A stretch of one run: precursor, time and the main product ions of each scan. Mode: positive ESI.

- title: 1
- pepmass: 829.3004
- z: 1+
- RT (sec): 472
m/z | relative abundance
491.044 | 100
445.039 | 88
829.301 | 23
473.034 | 14
492.047 | 12
446.042 | 10
447.054 | 5
339.264 | 4
145.097 | 3
127.087 | 3
327.290 | 3
486.065 | 2
684.228 | 2
474.038 | 2
339.030 | 2
355.025 | 2
END

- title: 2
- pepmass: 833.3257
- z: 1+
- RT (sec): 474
m/z | relative abundance
833.326 | 100
495.070 | 39
361.246 | 11
345.251 | 8
496.073 | 4
433.070 | 4
380.030 | 3
123.042 | 2
363.261 | 2
123.080 | 2
451.080 | 2
467.076 | 2
715.275 | 2
364.012 | 2
379.256 | 2
343.235 | 1
322.992 | 1
432.062 | 1
283.019 | 1
162.089 | 1
495.033 | 1
195.100 | 1
478.068 | 1
111.080 | 1
405.077 | 1
407.018 | 1
363.027 | 1
656.426 | 1
END

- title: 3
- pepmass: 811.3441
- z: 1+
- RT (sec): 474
m/z | relative abundance
473.088 | 100
427.082 | 74
811.344 | 26
455.077 | 13
474.091 | 12
428.085 | 9
429.098 | 4
339.264 | 3
459.072 | 3
666.270 | 3
145.097 | 3
339.030 | 2
END

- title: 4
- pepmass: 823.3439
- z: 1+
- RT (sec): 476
m/z | relative abundance
459.072 | 100
413.067 | 73
823.344 | 23
441.062 | 13
460.075 | 11
414.070 | 8
415.082 | 4
145.097 | 2
678.270 | 2
442.065 | 2
END

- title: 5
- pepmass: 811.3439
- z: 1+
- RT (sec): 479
m/z | relative abundance
445.057 | 100
399.051 | 65
459.072 | 47
811.345 | 39
413.067 | 33
427.046 | 14
446.059 | 11
400.054 | 7
441.061 | 6
460.075 | 6
473.088 | 5
666.272 | 4
145.097 | 4
427.082 | 4
367.296 | 3
401.067 | 3
414.070 | 3
127.087 | 2
END

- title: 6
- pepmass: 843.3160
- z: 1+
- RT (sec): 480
m/z | relative abundance
491.044 | 100
445.039 | 82
843.317 | 23
473.034 | 14
492.047 | 13
446.042 | 9
447.055 | 5
353.280 | 4
145.097 | 3
355.025 | 3
698.244 | 2
486.066 | 2
END

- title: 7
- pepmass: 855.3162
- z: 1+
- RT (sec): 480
m/z | relative abundance
491.044 | 100
445.039 | 85
855.316 | 20
473.034 | 14
492.048 | 11
446.041 | 10
594.555 | 4
447.055 | 4
145.097 | 3
710.241 | 3
474.037 | 2
353.305 | 2
486.065 | 2
339.031 | 2
444.050 | 2
END

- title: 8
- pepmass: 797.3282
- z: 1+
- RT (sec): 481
m/z | relative abundance
431.041 | 100
385.036 | 69
797.329 | 23
413.030 | 15
537.487 | 13
432.044 | 11
459.072 | 8
386.037 | 6
145.097 | 6
367.296 | 5
387.051 | 5
413.066 | 4
123.042 | 4
123.080 | 4
445.055 | 4
109.101 | 3
472.067 | 3
652.255 | 3
426.062 | 3
127.087 | 3
137.057 | 3
399.052 | 2
111.080 | 2
END

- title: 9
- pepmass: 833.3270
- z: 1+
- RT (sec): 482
m/z | relative abundance
833.327 | 100
467.039 | 33
389.277 | 13
373.282 | 7
468.042 | 4
405.037 | 3
364.012 | 2
390.282 | 2
439.043 | 2
407.287 | 2
371.267 | 2
324.987 | 1
450.034 | 1
391.294 | 1
423.047 | 1
380.031 | 1
123.042 | 1
406.046 | 1
815.316 | 1
743.307 | 1
206.103 | 1
404.032 | 1
422.042 | 1
177.063 | 1
123.080 | 1
END

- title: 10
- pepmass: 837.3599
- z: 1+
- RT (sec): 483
m/z | relative abundance
473.088 | 100
427.083 | 77
837.361 | 25
455.077 | 14
474.091 | 13
428.086 | 9
429.098 | 5
459.073 | 3
145.097 | 3
339.030 | 3
456.081 | 2
END

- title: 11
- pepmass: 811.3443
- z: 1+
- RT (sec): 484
m/z | relative abundance
445.057 | 100
399.051 | 64
811.344 | 24
427.046 | 15
446.059 | 11
400.054 | 7
459.073 | 6
413.067 | 5
401.067 | 4
367.295 | 3
145.097 | 2
666.270 | 2
428.051 | 2
460.114 | 2
END

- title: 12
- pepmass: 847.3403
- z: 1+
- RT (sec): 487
m/z | relative abundance
847.342 | 100
481.054 | 35
389.277 | 12
373.282 | 8
482.058 | 4
419.054 | 3
380.030 | 2
437.065 | 2
123.041 | 2
453.060 | 2
407.288 | 2
391.293 | 2
364.011 | 1
390.281 | 1
464.051 | 1
743.304 | 1
283.019 | 1
177.063 | 1
123.080 | 1
371.267 | 1
829.334 | 1
773.308 | 1
389.302 | 1
206.103 | 1
418.045 | 1
148.073 | 1
223.093 | 1
137.057 | 1
END

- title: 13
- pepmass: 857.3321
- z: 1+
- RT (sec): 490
m/z | relative abundance
491.045 | 100
445.039 | 81
857.332 | 25
473.034 | 16
492.048 | 11
446.042 | 9
447.054 | 4
367.296 | 3
145.097 | 3
486.066 | 2
712.259 | 2
END

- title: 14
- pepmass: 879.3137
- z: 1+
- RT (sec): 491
m/z | relative abundance
879.314 | 100
513.026 | 23
389.278 | 7
373.282 | 5
514.030 | 3
380.030 | 3
391.294 | 3
408.026 | 2
422.041 | 2
406.010 | 1
123.042 | 1
371.267 | 1
729.291 | 1
407.289 | 1
374.288 | 1
404.031 | 1
427.027 | 1
469.038 | 1
390.281 | 1
363.027 | 1
452.033 | 1
219.111 | 1
381.038 | 1
123.080 | 1
336.017 | 1
496.022 | 1
209.078 | 1
362.021 | 1
END

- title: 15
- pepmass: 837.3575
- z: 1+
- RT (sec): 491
m/z | relative abundance
445.057 | 100
399.051 | 69
837.361 | 30
427.046 | 10
446.060 | 10
471.071 | 6
473.088 | 5
400.054 | 5
123.080 | 4
425.065 | 4
485.108 | 3
123.042 | 3
427.081 | 3
401.067 | 3
439.104 | 3
100.076 | 3
819.347 | 3
459.073 | 3
137.057 | 2
355.025 | 2
393.311 | 2
255.121 | 2
127.087 | 2
339.029 | 2
END

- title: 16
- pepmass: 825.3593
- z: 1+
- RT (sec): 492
m/z | relative abundance
445.057 | 100
399.051 | 65
459.072 | 58
825.360 | 46
413.067 | 44
427.046 | 15
446.059 | 10
441.061 | 8
460.075 | 8
400.055 | 5
414.070 | 5
381.312 | 4
680.287 | 3
127.086 | 3
565.519 | 3
145.097 | 3
473.088 | 3
807.351 | 3
415.083 | 2
401.067 | 2
417.062 | 2
427.081 | 2
END

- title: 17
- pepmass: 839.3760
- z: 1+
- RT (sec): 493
m/z | relative abundance
473.088 | 100
427.082 | 71
839.376 | 29
455.077 | 14
474.091 | 12
428.085 | 8
579.534 | 4
429.098 | 3
367.296 | 3
487.103 | 3
145.097 | 3
694.301 | 2
END

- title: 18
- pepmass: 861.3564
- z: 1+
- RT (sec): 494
m/z | relative abundance
861.358 | 100
495.070 | 34
389.277 | 10
373.282 | 5
496.073 | 4
283.019 | 2
433.069 | 2
380.030 | 2
451.080 | 2
391.293 | 2
481.054 | 2
467.075 | 2
364.013 | 2
407.289 | 1
371.267 | 1
743.309 | 1
123.042 | 1
390.280 | 1
434.077 | 1
432.061 | 1
450.073 | 1
324.989 | 1
298.973 | 1
361.011 | 1
206.103 | 1
END

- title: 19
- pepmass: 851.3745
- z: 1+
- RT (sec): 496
m/z | relative abundance
459.072 | 100
413.067 | 74
851.376 | 27
441.062 | 15
460.076 | 11
414.071 | 7
123.042 | 3
415.083 | 3
393.312 | 3
459.106 | 2
591.535 | 2
706.303 | 2
413.095 | 2
145.097 | 2
833.365 | 2
END

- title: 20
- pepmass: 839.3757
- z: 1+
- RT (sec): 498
m/z | relative abundance
459.072 | 100
413.067 | 70
473.088 | 42
839.376 | 37
427.082 | 25
460.075 | 13
441.062 | 13
579.534 | 11
414.071 | 8
474.091 | 6
455.076 | 6
694.302 | 4
415.083 | 4
428.085 | 3
145.097 | 3
821.364 | 3
123.042 | 3
339.030 | 3
445.057 | 3
399.051 | 3
357.040 | 2
431.079 | 2
127.087 | 2
355.025 | 2
381.313 | 2
END

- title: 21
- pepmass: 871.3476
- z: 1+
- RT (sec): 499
m/z | relative abundance
491.044 | 100
445.039 | 77
871.348 | 24
473.034 | 13
492.047 | 12
446.042 | 9
381.311 | 4
447.055 | 3
486.066 | 3
145.097 | 2
444.049 | 2
127.086 | 2
726.275 | 2
END

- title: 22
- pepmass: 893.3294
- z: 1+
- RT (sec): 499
m/z | relative abundance
893.330 | 100
513.026 | 19
403.293 | 6
387.298 | 5
123.042 | 5
197.079 | 4
181.083 | 3
123.080 | 3
380.030 | 3
113.059 | 3
137.058 | 2
514.028 | 2
754.808 | 2
700.551 | 2
422.042 | 2
640.962 | 2
373.037 | 2
251.089 | 2
208.775 | 2
564.398 | 2
237.108 | 2
155.068 | 2
116.040 | 2
111.080 | 2
277.142 | 2
278.940 | 1
315.974 | 1
196.771 | 1
END

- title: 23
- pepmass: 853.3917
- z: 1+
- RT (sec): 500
m/z | relative abundance
473.088 | 100
487.104 | 72
427.083 | 67
441.098 | 55
853.392 | 53
474.091 | 13
455.077 | 13
488.107 | 9
469.093 | 9
428.086 | 7
442.101 | 6
593.551 | 6
708.318 | 4
429.098 | 4
339.030 | 4
145.097 | 3
835.382 | 3
381.311 | 3
127.087 | 3
367.296 | 3
355.025 | 3
357.040 | 2
443.113 | 2
END

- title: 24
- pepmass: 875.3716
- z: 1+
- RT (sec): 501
m/z | relative abundance
875.373 | 100
495.070 | 22
283.019 | 12
509.085 | 9
403.293 | 8
123.042 | 5
496.075 | 4
387.299 | 4
389.277 | 2
123.080 | 2
593.551 | 2
433.070 | 2
137.057 | 2
209.079 | 2
181.084 | 2
373.284 | 2
757.328 | 1
404.296 | 1
380.031 | 1
197.079 | 1
195.099 | 1
385.282 | 1
615.532 | 1
163.073 | 1
450.071 | 1
451.081 | 1
309.168 | 1
481.090 | 1
END

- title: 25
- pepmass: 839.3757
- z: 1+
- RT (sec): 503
m/z | relative abundance
445.057 | 100
399.051 | 71
839.376 | 28
427.046 | 13
446.060 | 13
400.054 | 7
473.088 | 6
427.082 | 6
579.535 | 5
459.072 | 5
413.068 | 4
401.066 | 4
395.328 | 3
123.042 | 3
127.086 | 3
123.080 | 3
145.097 | 3
821.366 | 2
694.302 | 2
END

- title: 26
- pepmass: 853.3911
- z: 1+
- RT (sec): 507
m/z | relative abundance
459.072 | 100
413.067 | 69
853.392 | 27
441.062 | 15
460.076 | 9
414.070 | 6
395.327 | 3
415.082 | 3
593.551 | 3
145.097 | 2
END

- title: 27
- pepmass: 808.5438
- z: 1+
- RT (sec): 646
m/z | relative abundance
181.995 | 100
808.543 | 79
751.486 | 24
226.951 | 10
317.206 | 7
479.251 | 6
331.222 | 6
752.489 | 4
465.235 | 4
522.293 | 3
536.309 | 3
331.919 | 3
123.041 | 2
158.964 | 2
END

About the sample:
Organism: Streptomyces sp.
Acquired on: Q Exactive
Study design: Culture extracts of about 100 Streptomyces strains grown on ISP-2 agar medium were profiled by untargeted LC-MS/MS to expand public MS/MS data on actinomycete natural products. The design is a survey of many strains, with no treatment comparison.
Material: culture extract
Medium: ISP-2 agar
Extract: methanol
Time: 14 days
Method: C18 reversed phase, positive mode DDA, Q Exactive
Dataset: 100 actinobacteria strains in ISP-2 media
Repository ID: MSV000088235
